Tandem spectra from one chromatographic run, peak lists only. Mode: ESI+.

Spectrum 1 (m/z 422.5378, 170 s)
peakList = [
    (131.0031, 66),
    (149.0123, 100),
    (167.0259, 44),
    (288.4828, 24),
    (297.4882, 20),
    (307.4875, 21),
    (376.5161, 22)
]

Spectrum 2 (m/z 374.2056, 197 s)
peakList = [
    (129.1001, 6),
    (172.0884, 13),
    (198.0661, 8),
    (200.0815, 5),
    (216.0768, 12),
    (243.0876, 100)
]

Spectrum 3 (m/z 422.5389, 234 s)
peakList = [
    (98.9756, 17),
    (131.0015, 100),
    (149.0111, 59),
    (167.0224, 39),
    (233.0353, 17),
    (393.9725, 24)
]

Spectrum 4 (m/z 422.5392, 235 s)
peakList = [
    (98.9755, 18),
    (131.0013, 76),
    (149.0100, 100),
    (167.0211, 29),
    (245.9373, 13)
]

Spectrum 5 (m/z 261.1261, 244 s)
peakList = [
    (112.1122, 6),
    (112.9892, 12),
    (116.0156, 12),
    (116.0524, 10),
    (131.0007, 100),
    (137.0452, 6),
    (149.0111, 79),
    (158.1000, 36),
    (159.1054, 9),
    (166.9783, 8),
    (167.0226, 38),
    (168.9693, 6),
    (184.9876, 6),
    (186.9850, 5),
    (223.0480, 5)
]

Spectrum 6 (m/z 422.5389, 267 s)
peakList = [
    (131.0009, 74),
    (149.0123, 100),
    (167.0213, 37),
    (393.9710, 16)
]

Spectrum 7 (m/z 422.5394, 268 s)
peakList = [
    (98.9772, 17),
    (131.0000, 100),
    (149.0106, 92),
    (167.0243, 44),
    (353.9515, 18),
    (373.9641, 21),
    (393.9673, 20),
    (415.9740, 15)
]

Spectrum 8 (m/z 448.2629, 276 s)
peakList = [
    (127.0304, 82),
    (128.0345, 6),
    (131.0030, 6),
    (185.1016, 8),
    (186.1039, 12),
    (404.2740, 100),
    (405.2782, 33),
    (406.2586, 5),
    (448.2647, 6)
]

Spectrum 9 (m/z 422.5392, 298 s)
peakList = [
    (116.9838, 15),
    (131.0012, 77),
    (134.9974, 15),
    (135.0438, 16),
    (149.0125, 100),
    (151.0735, 61),
    (152.0836, 16),
    (167.0216, 38),
    (181.0857, 45),
    (393.9738, 23)
]

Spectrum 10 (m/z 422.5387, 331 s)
peakList = [
    (131.0023, 66),
    (149.0106, 100),
    (167.0241, 24),
    (169.0205, 16),
    (170.0906, 26),
    (197.1386, 21),
    (241.1265, 43),
    (242.1318, 15),
    (393.9674, 15)
]

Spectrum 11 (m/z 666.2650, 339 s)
peakList = [
    (294.1111, 72),
    (295.1151, 13),
    (395.1435, 6),
    (396.1796, 37),
    (397.1832, 10),
    (398.1841, 5),
    (540.0074, 6),
    (622.0285, 100),
    (623.0350, 18)
]

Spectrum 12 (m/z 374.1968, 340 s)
peakList = [
    (93.0326, 5),
    (112.0770, 5),
    (123.0435, 13),
    (135.0448, 4),
    (151.0384, 100),
    (152.0432, 7),
    (179.0696, 86),
    (180.0726, 11)
]

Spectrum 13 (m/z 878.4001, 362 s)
peakList = [
    (308.1260, 100),
    (309.1292, 19),
    (326.1363, 11),
    (456.6907, 4),
    (593.2626, 3)
]

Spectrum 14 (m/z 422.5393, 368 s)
peakList = [
    (131.0013, 100),
    (149.0121, 59),
    (167.0236, 42),
    (297.9769, 20)
]

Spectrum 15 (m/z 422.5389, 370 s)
peakList = [
    (131.0015, 100),
    (149.0127, 89),
    (167.0225, 56),
    (201.0565, 31)
]

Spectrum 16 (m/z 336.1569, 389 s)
peakList = [
    (131.0034, 6),
    (133.0649, 5),
    (149.0108, 7),
    (151.0028, 2),
    (167.0245, 4),
    (169.0205, 3),
    (175.0973, 3),
    (184.0704, 5),
    (263.0038, 3),
    (336.1564, 100)
]

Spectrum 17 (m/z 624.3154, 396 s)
peakList = [
    (112.0753, 12),
    (169.0646, 5),
    (197.0593, 4),
    (199.0749, 5),
    (227.0700, 50),
    (228.0729, 7),
    (312.1592, 90),
    (313.1622, 19),
    (477.9904, 4),
    (540.0065, 9),
    (622.0287, 100)
]

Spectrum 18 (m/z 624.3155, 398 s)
peakList = [
    (112.0752, 8),
    (227.0701, 20),
    (312.1592, 29),
    (313.1620, 6),
    (361.2749, 3),
    (477.9908, 3),
    (540.0059, 9),
    (558.0177, 3),
    (622.0285, 100)
]

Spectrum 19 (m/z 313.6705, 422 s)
peakList = [
    (104.1055, 39),
    (105.0310, 14),
    (112.9907, 24),
    (124.9972, 11),
    (131.0008, 42),
    (139.0311, 21),
    (141.0691, 15),
    (149.0108, 39),
    (149.0583, 54),
    (154.9399, 13),
    (163.0146, 11),
    (167.0265, 13),
    (172.9541, 10),
    (180.9577, 10),
    (184.0735, 100),
    (185.0758, 12),
    (198.9682, 20),
    (210.9689, 25),
    (216.9775, 15),
    (224.1047, 10),
    (228.9771, 18),
    (244.0249, 11)
]

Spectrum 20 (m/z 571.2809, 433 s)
peakList = [
    (112.0761, 17),
    (166.0869, 7),
    (184.0728, 100),
    (185.0754, 6),
    (192.1015, 24),
    (201.0540, 19),
    (225.0543, 9),
    (251.0666, 5),
    (255.0664, 6),
    (310.1430, 21),
    (311.1465, 5),
    (319.0970, 5),
    (336.1593, 18),
    (338.1385, 22),
    (345.1120, 6),
    (373.1065, 26),
    (374.1071, 5),
    (401.1048, 14),
    (458.1958, 24),
    (459.1996, 5),
    (486.1901, 72),
    (487.1943, 22)
]

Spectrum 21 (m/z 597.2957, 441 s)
peakList = [
    (112.0750, 25),
    (135.0439, 10),
    (159.0453, 7),
    (169.0641, 24),
    (175.0404, 12),
    (184.0732, 36),
    (192.1053, 12),
    (197.0600, 17),
    (199.0750, 15),
    (201.0542, 25),
    (227.0704, 100),
    (228.0734, 17),
    (260.1260, 11),
    (286.1443, 87),
    (287.1468, 12),
    (310.1435, 14),
    (312.1587, 71),
    (313.1628, 17),
    (338.1765, 9),
    (512.2084, 23),
    (595.2802, 29),
    (597.2953, 12)
]

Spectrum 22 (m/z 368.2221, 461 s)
peakList = [
    (79.0543, 4),
    (98.0960, 5),
    (112.0748, 13),
    (131.0504, 19),
    (133.0991, 4),
    (135.0441, 100),
    (136.0462, 7),
    (138.0903, 3),
    (140.1077, 5),
    (151.1009, 4),
    (157.0667, 4),
    (161.0620, 4),
    (173.0554, 5),
    (175.0755, 4),
    (187.0785, 5),
    (215.1053, 3),
    (220.1677, 3),
    (255.1398, 5),
    (334.2827, 3),
    (368.2199, 40)
]

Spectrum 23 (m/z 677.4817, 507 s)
peakList = [
    (184.0731, 22),
    (351.2248, 3),
    (353.2651, 12),
    (367.1938, 3),
    (677.4807, 100)
]

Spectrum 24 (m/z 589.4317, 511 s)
peakList = [
    (184.0732, 7),
    (411.3660, 14),
    (412.3676, 5),
    (587.5518, 5),
    (589.4290, 100)
]

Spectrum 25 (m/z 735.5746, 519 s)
peakList = [
    (184.0724, 67),
    (379.2219, 4),
    (379.2822, 100),
    (380.2849, 25),
    (381.2867, 4),
    (599.4968, 3),
    (732.5508, 4),
    (733.5480, 4)
]

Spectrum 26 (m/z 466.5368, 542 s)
peakList = [
    (184.0720, 4),
    (332.1031, 5),
    (466.5354, 100)
]

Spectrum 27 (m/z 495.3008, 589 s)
peakList = [
    (492.5445, 2),
    (495.3007, 100)
]

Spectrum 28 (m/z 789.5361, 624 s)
peakList = [
    (184.0732, 100),
    (185.0770, 6),
    (603.5360, 22),
    (604.5385, 10),
    (605.5444, 6),
    (647.5031, 24),
    (648.5074, 10),
    (649.5110, 4),
    (651.5346, 32),
    (652.5367, 7)
]

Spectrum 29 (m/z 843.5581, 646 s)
peakList = [
    (99.0790, 3),
    (117.0672, 2),
    (117.0875, 3),
    (133.1024, 4),
    (184.0720, 7),
    (258.1569, 3),
    (475.2924, 3),
    (533.3344, 3),
    (534.3461, 3),
    (591.3667, 3),
    (699.5349, 27),
    (700.5460, 20),
    (701.5327, 5),
    (707.4545, 2),
    (821.0645, 3),
    (841.0835, 3),
    (841.5758, 4),
    (843.5527, 100)
]

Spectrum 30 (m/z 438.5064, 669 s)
peakList = [
    (438.5053, 100)
]

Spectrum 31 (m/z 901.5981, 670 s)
peakList = [
    (87.0439, 4),
    (175.1333, 3),
    (184.0769, 6),
    (287.1925, 4),
    (475.2894, 4),
    (649.4109, 4),
    (707.4531, 7),
    (765.5062, 4),
    (824.5468, 3),
    (881.5897, 4),
    (899.6099, 4),
    (901.5948, 100)
]

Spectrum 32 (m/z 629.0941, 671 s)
peakList = [
    (628.0814, 5),
    (628.4118, 4),
    (628.6648, 6),
    (628.7598, 87),
    (629.0929, 100),
    (629.2969, 4),
    (629.4270, 57),
    (629.5560, 11)
]

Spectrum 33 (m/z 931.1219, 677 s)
peakList = [
    (87.0427, 3),
    (157.1176, 2),
    (175.1342, 2),
    (261.1727, 2),
    (305.9777, 3),
    (417.2464, 2),
    (533.3343, 4),
    (591.3680, 3),
    (649.4030, 2),
    (707.4534, 3),
    (765.4937, 3),
    (766.5035, 2),
    (823.5455, 3),
    (881.5750, 2),
    (882.5767, 2),
    (928.1506, 3),
    (928.6393, 5),
    (929.1722, 3),
    (929.4980, 2),
    (931.1189, 100)
]

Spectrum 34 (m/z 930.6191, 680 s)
peakList = [
    (87.0444, 5),
    (117.0894, 4),
    (184.0732, 3),
    (200.1249, 4),
    (261.1691, 3),
    (305.9916, 3),
    (417.2408, 7),
    (591.3684, 6),
    (649.4120, 5),
    (650.4139, 3),
    (766.5720, 4),
    (823.5378, 4),
    (928.6513, 4),
    (930.6151, 100)
]

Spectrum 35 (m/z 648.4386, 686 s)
peakList = [
    (264.2687, 47),
    (265.2717, 5),
    (282.2778, 13),
    (283.2822, 4),
    (337.1040, 20),
    (467.3096, 4),
    (505.3248, 3),
    (632.6373, 6),
    (632.7552, 3),
    (645.5405, 5),
    (648.4422, 100)
]

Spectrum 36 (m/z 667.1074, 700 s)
peakList = [
    (417.2440, 6),
    (423.2663, 5),
    (447.2959, 6),
    (475.2906, 4),
    (533.3275, 4),
    (651.4368, 7),
    (652.1117, 6),
    (663.4852, 7),
    (664.4974, 6),
    (667.1064, 100)
]

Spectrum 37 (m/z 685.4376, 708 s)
peakList = [
    (553.3376, 1),
    (685.4366, 100)
]

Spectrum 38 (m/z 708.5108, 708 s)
peakList = [
    (439.2062, 12),
    (440.2085, 4),
    (495.2681, 63),
    (496.2718, 21),
    (497.2744, 6),
    (551.3296, 88),
    (552.3333, 33),
    (553.3336, 6),
    (607.3905, 100),
    (608.3935, 48),
    (609.3954, 9),
    (639.4976, 3),
    (663.3550, 3),
    (663.4537, 90),
    (664.4581, 43),
    (665.4573, 11),
    (705.4610, 4),
    (705.7933, 7),
    (708.5093, 5)
]

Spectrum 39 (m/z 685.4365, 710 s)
peakList = [
    (685.2447, 1),
    (685.4361, 100)
]

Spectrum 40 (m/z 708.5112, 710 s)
peakList = [
    (439.2039, 10),
    (495.2649, 55),
    (496.2691, 20),
    (497.2751, 6),
    (551.3283, 87),
    (552.3315, 29),
    (553.3341, 6),
    (607.3919, 100),
    (608.3951, 44),
    (609.3962, 7),
    (663.4541, 91),
    (664.4583, 40),
    (665.4615, 9)
]

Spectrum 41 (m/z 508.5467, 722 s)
peakList = [
    (256.2665, 5),
    (508.5468, 100)
]

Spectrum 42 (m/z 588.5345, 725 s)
peakList = [
    (587.5512, 13),
    (588.4448, 2),
    (588.5326, 100)
]

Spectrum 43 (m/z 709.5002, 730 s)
peakList = [
    (641.5129, 100),
    (642.5167, 40),
    (643.5182, 8),
    (705.8005, 24),
    (706.1347, 24),
    (706.4722, 19),
    (706.8102, 9),
    (707.1331, 4)
]

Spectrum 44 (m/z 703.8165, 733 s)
peakList = [
    (423.2667, 57),
    (475.2834, 63),
    (649.4092, 67),
    (690.1314, 68),
    (690.8013, 100)
]

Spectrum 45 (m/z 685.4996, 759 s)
peakList = [
    (90.9769, 5),
    (135.0024, 4),
    (301.2088, 4),
    (617.4246, 3),
    (617.5136, 100),
    (618.5139, 51),
    (619.5173, 12),
    (683.3853, 4)
]

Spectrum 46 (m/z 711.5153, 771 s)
peakList = [
    (643.5290, 100),
    (644.5300, 48),
    (645.5349, 11)
]

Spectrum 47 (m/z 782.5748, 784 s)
peakList = [
    (146.9824, 81),
    (164.0111, 18),
    (164.9924, 8),
    (184.0734, 53),
    (575.4984, 6),
    (577.5223, 32),
    (578.5271, 13),
    (597.4793, 6),
    (599.5028, 50),
    (600.5068, 21),
    (616.5671, 15),
    (623.4982, 6),
    (645.4875, 30),
    (646.4645, 7),
    (646.4949, 9),
    (721.4961, 9),
    (723.4958, 71),
    (724.4930, 20),
    (725.4937, 9),
    (743.4658, 13),
    (780.5569, 9),
    (782.5723, 100)
]

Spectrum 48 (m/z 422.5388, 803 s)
peakList = [
    (98.9755, 30),
    (100.9922, 20),
    (131.0014, 95),
    (149.0124, 100),
    (167.0209, 26),
    (247.9058, 22),
    (253.8671, 20),
    (393.9709, 19)
]

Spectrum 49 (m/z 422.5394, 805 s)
peakList = [
    (125.9929, 9),
    (131.0013, 73),
    (134.9940, 10),
    (149.0114, 100),
    (167.0220, 20),
    (254.9305, 12),
    (327.9950, 10),
    (393.9733, 16),
    (415.9747, 13)
]

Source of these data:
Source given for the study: food metagenome
Mass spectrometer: maXis
Food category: food_source_complex
Setting: solid material, frozen
Material: Chicken_breast_NS_as_to_cooking_method_NS_as_to_skin_eaten
Extract: ethanol-water (19:1)
Method: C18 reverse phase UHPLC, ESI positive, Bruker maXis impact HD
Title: GFOP - Food - Beverage - Data set 1
